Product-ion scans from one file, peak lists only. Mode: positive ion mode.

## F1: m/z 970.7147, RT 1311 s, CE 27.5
> 25 %: 91.054 / 81.070 / 95.085 / 902.722 / 131.085 / 79.054 / 93.070 / 105.070 / 119.085 / 117.070 / 145.101 / 133.101 / 102.128 / 625.515 / 107.085 / 121.101 / 109.101 / 71.085 / 159.117.

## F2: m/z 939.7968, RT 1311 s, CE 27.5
> 25 %: 88.112 / 88.075. ≤ 25 %: 81.070 / 95.085.

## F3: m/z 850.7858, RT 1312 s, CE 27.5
> 25 %: 74.096.

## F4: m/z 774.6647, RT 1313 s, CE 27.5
> 25 %: 774.660 / 57.070 / 95.085 / 71.085 / 184.073 / 85.101 / 81.070 / 67.054 / 109.101 / 83.085.

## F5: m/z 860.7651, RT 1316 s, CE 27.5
> 25 %: 81.070 / 95.085 / 67.054 / 69.070.

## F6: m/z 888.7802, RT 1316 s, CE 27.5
> 25 %: 750.531 / 465.197 / 342.299 / 65.910.

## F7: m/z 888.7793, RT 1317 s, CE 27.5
> 25 %: 95.085 / 370.454 / 242.973 / 346.719 / 277.936 / 260.754.

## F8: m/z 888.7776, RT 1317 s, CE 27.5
> 25 %: 81.070 / 277.215 / 95.086 / 67.054 / 179.143 / 109.101 / 83.085.

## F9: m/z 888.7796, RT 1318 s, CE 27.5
> 25 %: 688.387 / 389.004 / 552.697 / 146.833 / 284.206.

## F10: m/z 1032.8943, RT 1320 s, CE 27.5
> 25 %: 102.127. ≤ 25 %: 103.131.

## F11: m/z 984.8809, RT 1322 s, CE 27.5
> 25 %: 102.127. ≤ 25 %: 103.131 / 130.159.

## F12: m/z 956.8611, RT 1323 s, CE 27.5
> 25 %: 102.127. ≤ 25 %: 74.096.

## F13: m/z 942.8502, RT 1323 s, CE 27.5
> 25 %: 88.112 / 88.075.

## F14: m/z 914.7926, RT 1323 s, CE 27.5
> 25 %: 95.086 / 694.125 / 300.709 / 67.054 / 234.198 / 338.282.

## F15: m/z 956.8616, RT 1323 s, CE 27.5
> 25 %: 102.128.

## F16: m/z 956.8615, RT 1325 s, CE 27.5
> 25 %: 102.128. ≤ 25 %: 74.096 / 103.131.

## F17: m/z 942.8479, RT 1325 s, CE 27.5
> 25 %: 88.112 / 88.076.

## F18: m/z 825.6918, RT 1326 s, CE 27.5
> 25 %: 95.085 / 81.070 / 67.054 / 71.085 / 825.686.

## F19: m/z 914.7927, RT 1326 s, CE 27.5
> 25 %: 86.096 / 81.070 / 95.085 / 74.096.

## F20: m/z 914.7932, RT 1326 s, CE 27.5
> 25 %: 98.342 / 95.085 / 98.348 / 881.365 / 881.194.

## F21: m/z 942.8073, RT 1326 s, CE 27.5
> 25 %: 88.112 / 88.076.

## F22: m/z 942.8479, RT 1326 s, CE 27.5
> 25 %: 88.112 / 88.076.

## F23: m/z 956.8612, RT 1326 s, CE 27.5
> 25 %: 102.128. ≤ 25 %: 74.096.

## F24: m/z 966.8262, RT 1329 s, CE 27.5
> 25 %: 88.112 / 88.075. ≤ 25 %: 74.096 / 121.101.

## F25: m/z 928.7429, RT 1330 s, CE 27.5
> 25 %: 74.096.

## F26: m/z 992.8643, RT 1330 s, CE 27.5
> 25 %: 88.112 / 88.076.

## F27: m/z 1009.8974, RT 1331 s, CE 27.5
> 25 %: 102.128. ≤ 25 %: 103.131.

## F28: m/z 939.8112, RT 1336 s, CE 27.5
> 25 %: 515.379 / 694.805 / 295.682 / 403.481 / 95.085 / 81.070 / 774.671 / 67.054 / 93.070.

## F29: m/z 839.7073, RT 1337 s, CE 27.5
> 25 %: 95.085 / 81.070 / 67.054 / 71.085 / 184.074.

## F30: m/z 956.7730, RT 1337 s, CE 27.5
> 25 %: 102.127. ≤ 25 %: 74.096.

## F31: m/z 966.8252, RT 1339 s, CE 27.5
> 25 %: 536.161 / 88.112 / 404.671 / 138.904.

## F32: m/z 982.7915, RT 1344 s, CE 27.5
> 25 %: 102.128. ≤ 25 %: 74.096.

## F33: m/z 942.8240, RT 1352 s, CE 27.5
> 25 %: 88.112 / 459.699 / 74.096 / 555.304 / 333.368 / 777.432 / 250.139 / 71.943.

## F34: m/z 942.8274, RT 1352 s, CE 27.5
> 25 %: 780.562 / 330.230 / 829.377 / 754.479 / 467.845 / 181.780 / 287.095.

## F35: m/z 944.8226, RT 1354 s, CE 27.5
> 25 %: 88.112 / 88.075.

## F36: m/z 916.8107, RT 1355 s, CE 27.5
> 25 %: 502.360 / 453.274 / 117.942 / 181.896 / 194.214 / 133.111 / 194.125 / 93.856 / 151.040 / 74.096 / 305.246 / 81.070 / 86.096.

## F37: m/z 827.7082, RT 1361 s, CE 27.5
> 25 %: 184.073 / 95.085 / 71.085.

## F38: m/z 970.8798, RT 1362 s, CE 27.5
> 25 %: 88.112 / 88.075. ≤ 25 %: 102.127.

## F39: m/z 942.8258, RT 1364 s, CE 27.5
> 25 %: 264.268. ≤ 25 %: 646.853 / 86.096 / 599.066 / 483.284 / 83.099 / 74.881 / 161.188.

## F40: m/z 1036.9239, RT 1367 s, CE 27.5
> 25 %: 102.127. ≤ 25 %: 103.131.

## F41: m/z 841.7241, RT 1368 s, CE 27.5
> 25 %: 184.073 / 81.070 / 95.085 / 67.054.

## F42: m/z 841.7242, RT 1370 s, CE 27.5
> 25 %: 184.073 / 95.085 / 81.070 / 71.086 / 67.054 / 109.101 / 85.101 / 69.070 / 585.484.

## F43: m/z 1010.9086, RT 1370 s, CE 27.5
> 25 %: 102.127. ≤ 25 %: 74.096 / 103.131.

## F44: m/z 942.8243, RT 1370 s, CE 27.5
> 25 %: 81.070 / 745.902 / 932.471 / 95.085 / 556.075 / 445.227 / 638.889 / 145.838 / 124.062 / 184.075 / 126.832.

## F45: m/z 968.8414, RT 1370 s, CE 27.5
> 25 %: 74.096 / 88.112 / 86.096.

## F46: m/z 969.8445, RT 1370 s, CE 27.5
> 25 %: 88.112 / 88.076. ≤ 25 %: 74.096 / 102.127.

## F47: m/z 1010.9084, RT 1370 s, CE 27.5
> 25 %: 102.127. ≤ 25 %: 103.131 / 74.096.

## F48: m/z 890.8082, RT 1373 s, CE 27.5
> 25 %: 98.343 / 95.085 / 81.070.

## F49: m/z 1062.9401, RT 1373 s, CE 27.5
> 25 %: 102.127. ≤ 25 %: 103.131.

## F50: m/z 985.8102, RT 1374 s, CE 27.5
> 25 %: 102.127. ≤ 25 %: 103.131 / 74.096.

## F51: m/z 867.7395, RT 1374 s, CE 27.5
> 25 %: 81.070 / 95.085 / 67.054 / 867.732 / 71.085 / 109.101 / 83.085 / 121.101 / 69.070 / 74.096 / 107.085 / 97.101 / 123.117.
